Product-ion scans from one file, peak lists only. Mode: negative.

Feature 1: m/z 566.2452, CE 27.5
61.988 / 100.00

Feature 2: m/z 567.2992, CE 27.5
59.014 / 16.60
61.988 / 14.50
79.957 / 2.10
95.952 / 1.40
96.960 / 2.90
115.921 / 2.00
116.929 / 7.50
505.149 / 1.50
537.254 / 4.60
567.299 / 100.00

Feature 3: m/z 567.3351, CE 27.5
471.348 / 100.00
472.351 / 11.40

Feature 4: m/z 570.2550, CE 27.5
61.988 / 100.00

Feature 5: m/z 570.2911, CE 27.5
61.988 / 100.00

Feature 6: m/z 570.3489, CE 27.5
61.988 / 100.00

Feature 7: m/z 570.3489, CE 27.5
61.988 / 100.00

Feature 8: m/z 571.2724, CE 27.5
61.988 / 11.70
99.926 / 9.80
100.934 / 4.80
115.921 / 100.00
471.349 / 5.10
571.272 / 72.22

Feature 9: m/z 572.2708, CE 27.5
61.988 / 100.00

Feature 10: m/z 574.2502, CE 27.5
59.014 / 4.00
61.988 / 100.00
133.030 / 5.60
135.045 / 4.40
161.024 / 14.70
162.028 / 5.40
179.035 / 4.20

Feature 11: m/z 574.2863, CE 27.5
61.988 / 100.00

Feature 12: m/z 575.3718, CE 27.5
61.988 / 100.00
69.168 / 30.81
69.172 / 9.80
98.199 / 7.70
193.494 / 4.70
569.091 / 5.00

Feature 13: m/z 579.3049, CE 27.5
61.988 / 100.00

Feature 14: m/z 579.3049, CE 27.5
61.988 / 100.00

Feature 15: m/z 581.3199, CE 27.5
61.988 / 100.00

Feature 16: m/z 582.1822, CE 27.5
61.988 / 100.00

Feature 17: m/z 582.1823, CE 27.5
61.988 / 100.00

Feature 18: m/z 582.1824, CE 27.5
61.988 / 100.00

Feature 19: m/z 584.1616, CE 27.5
61.988 / 100.00

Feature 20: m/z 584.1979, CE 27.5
61.988 / 100.00

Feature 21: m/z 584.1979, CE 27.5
61.988 / 100.00
88.988 / 8.60

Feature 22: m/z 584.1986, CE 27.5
61.988 / 100.00

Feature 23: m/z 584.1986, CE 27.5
61.988 / 100.00

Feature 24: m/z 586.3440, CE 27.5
61.988 / 100.00

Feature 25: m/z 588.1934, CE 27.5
61.988 / 100.00
96.960 / 6.30

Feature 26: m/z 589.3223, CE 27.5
75.009 / 100.00

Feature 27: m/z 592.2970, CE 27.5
61.988 / 100.00

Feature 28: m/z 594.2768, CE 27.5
61.988 / 100.00

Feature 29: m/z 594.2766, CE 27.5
59.014 / 4.80
61.988 / 100.00

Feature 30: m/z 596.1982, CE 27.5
61.988 / 100.00

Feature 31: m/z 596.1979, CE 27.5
61.988 / 100.00

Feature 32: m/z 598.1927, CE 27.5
61.988 / 100.00

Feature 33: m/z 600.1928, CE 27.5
61.988 / 100.00

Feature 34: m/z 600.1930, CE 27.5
61.988 / 100.00

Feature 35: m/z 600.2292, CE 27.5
61.988 / 100.00

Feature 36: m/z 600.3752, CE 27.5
61.988 / 100.00

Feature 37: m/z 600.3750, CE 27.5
61.988 / 100.00

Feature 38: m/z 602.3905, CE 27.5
61.988 / 100.00

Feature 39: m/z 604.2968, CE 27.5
61.988 / 100.00

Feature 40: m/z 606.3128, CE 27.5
61.988 / 100.00

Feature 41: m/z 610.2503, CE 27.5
61.988 / 69.82
299.201 / 100.00
300.205 / 9.10

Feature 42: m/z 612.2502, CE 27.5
61.988 / 100.00

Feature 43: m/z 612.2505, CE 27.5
61.988 / 100.00

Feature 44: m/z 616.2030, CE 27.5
61.988 / 100.00

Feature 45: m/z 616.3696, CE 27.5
61.988 / 100.00
553.375 / 6.50

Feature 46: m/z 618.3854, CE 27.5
61.988 / 100.00

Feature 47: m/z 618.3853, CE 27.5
61.988 / 100.00
555.389 / 6.50

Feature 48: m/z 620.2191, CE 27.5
61.988 / 100.00
161.024 / 4.80
557.223 / 5.70

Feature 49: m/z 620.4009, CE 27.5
61.988 / 100.00

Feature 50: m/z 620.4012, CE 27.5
61.988 / 100.00

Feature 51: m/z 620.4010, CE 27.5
61.988 / 100.00

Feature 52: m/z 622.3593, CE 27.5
61.988 / 100.00

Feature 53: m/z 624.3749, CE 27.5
61.988 / 100.00

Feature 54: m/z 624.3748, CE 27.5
61.988 / 100.00

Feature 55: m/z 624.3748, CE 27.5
61.988 / 100.00

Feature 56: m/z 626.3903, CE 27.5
61.988 / 100.00

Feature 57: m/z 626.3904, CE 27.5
61.988 / 100.00

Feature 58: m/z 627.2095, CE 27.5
452.149 / 3.00
481.150 / 6.70
495.167 / 13.20
536.169 / 2.50
540.171 / 2.70
551.193 / 36.30
552.196 / 8.00
572.155 / 2.50
595.182 / 7.70
627.209 / 100.00

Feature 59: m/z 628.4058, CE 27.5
61.988 / 100.00

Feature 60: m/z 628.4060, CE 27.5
61.988 / 100.00

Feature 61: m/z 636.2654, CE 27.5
58.030 / 10.50
70.030 / 4.80
133.030 / 6.30
147.045 / 21.00
161.024 / 12.10
163.040 / 5.50
164.072 / 53.22
206.082 / 100.00
207.085 / 5.00
475.146 / 5.60

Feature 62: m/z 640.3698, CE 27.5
61.988 / 100.00

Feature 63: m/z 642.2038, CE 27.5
61.988 / 100.00

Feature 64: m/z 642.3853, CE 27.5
61.988 / 100.00

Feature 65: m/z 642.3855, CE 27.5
61.988 / 100.00

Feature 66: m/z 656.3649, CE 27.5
61.988 / 100.00

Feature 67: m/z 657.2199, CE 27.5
59.014 / 4.80
61.988 / 57.81
209.117 / 4.40
295.228 / 3.70
495.165 / 3.50
507.168 / 5.30
539.154 / 4.70
553.172 / 18.99
554.176 / 5.40
657.219 / 100.00

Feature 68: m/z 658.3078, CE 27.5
61.988 / 100.00
135.081 / 4.40

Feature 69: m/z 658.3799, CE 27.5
61.988 / 100.00

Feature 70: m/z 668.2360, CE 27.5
61.988 / 100.00

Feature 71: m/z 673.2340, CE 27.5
85.029 / 5.10
191.056 / 100.00
353.087 / 15.60

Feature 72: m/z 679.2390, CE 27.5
117.035 / 31.01
119.050 / 12.50
121.029 / 8.00
145.029 / 100.00
146.033 / 4.20
163.040 / 9.10
307.082 / 31.20
356.126 / 8.40
357.133 / 4.30
679.239 / 38.11

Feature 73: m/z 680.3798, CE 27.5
61.988 / 100.00

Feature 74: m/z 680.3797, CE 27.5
61.988 / 100.00

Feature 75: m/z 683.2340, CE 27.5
95.050 / 5.00
121.029 / 34.30
149.024 / 100.00

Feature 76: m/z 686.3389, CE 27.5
61.988 / 100.00

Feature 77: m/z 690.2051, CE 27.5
61.988 / 18.90
161.024 / 7.70
481.152 / 4.70
495.167 / 8.50
551.194 / 26.20
552.196 / 8.30
627.209 / 100.00
628.212 / 29.20
672.307 / 4.40

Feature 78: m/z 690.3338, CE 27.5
61.988 / 100.00

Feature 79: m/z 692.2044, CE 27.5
61.988 / 100.00
191.056 / 9.30

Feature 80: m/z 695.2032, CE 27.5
85.029 / 5.70
191.056 / 100.00
353.086 / 19.70

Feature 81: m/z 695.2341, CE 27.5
83.014 / 21.40
96.960 / 9.90
133.030 / 41.80
135.045 / 26.49
161.024 / 100.00
175.040 / 10.30
179.035 / 16.20
323.077 / 29.20
337.093 / 13.79
695.233 / 54.20

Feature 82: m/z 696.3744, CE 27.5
61.988 / 100.00

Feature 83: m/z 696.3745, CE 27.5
61.988 / 100.00

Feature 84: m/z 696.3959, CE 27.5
61.988 / 100.00

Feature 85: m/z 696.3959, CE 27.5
61.988 / 100.00

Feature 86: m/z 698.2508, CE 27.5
61.988 / 100.00

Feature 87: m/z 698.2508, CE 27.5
61.988 / 100.00

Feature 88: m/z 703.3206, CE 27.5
82.954 / 4.00
96.960 / 100.00
703.320 / 40.21

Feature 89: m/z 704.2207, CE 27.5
61.988 / 100.00

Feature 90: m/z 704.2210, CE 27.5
61.988 / 100.00

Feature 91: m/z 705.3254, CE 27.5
59.014 / 9.40
61.988 / 100.00
133.030 / 4.40
161.024 / 9.90
179.034 / 4.00
209.118 / 19.49
223.133 / 12.81
705.327 / 13.70

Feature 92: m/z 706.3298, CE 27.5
61.988 / 100.00

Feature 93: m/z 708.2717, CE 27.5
61.988 / 100.00

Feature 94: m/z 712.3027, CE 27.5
61.988 / 100.00

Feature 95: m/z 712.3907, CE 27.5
61.988 / 100.00

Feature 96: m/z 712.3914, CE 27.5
61.988 / 100.00

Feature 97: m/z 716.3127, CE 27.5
61.988 / 100.00

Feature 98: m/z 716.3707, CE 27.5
61.988 / 100.00

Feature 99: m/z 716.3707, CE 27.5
61.988 / 100.00

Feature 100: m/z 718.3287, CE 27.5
61.988 / 100.00

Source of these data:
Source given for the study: Forsythia viridissima
Instrument: Q Exactive
Study: Reference metabolome of Forsythia viridissima, several tissues, redundant spectra removed
